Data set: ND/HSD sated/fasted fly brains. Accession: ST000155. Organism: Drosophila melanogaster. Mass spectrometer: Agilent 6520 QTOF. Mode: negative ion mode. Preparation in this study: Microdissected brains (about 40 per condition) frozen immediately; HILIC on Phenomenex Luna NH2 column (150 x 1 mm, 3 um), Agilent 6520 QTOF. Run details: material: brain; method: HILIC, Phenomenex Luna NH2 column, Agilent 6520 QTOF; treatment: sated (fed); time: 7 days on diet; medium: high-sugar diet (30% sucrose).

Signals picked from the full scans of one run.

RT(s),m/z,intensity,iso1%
14,261.059,1.6e3,-
14,807.987,1.1e3,-
15,227.200,1.1e3,-
19,210.926,2.4e3,-
21,247.048,1.5e3,-
21,1034.990,9.4e2,-
23,286.910,2.6e3,22
23,120.040,1.4e3,-
23,794.008,1.1e3,-
23,807.995,1.0e3,-
23,969.009,9.1e2,-
23,706.991,9.0e2,-
23,1042.041,8.6e2,-
24,356.994,8.5e2,-
24,150.939,7.8e2,-
26,337.897,1.7e3,-
28,254.905,9.3e2,-
29,247.051,1.3e3,-
29,212.910,8.4e2,-
31,285.048,1.0e3,-
32,177.040,1.5e3,-
32,120.038,1.2e3,-
34,176.929,9.7e2,-
35,210.924,1.9e3,-
36,270.880,1.5e3,-
36,358.875,9.4e2,-
43,192.902,1.3e3,-
44,318.886,8.2e2,-
49,247.049,1.3e3,-
49,285.048,9.5e2,-
50,234.923,1.4e3,-
52,186.972,8.8e2,-
58,310.902,1.2e3,-
58,358.881,1.0e3,-
60,417.072,7.9e2,-
60,209.069,7.8e2,-
63,176.982,9.0e2,-
68,270.879,1.4e3,-
70,210.925,2.6e3,-
71,174.955,1.9e3,-
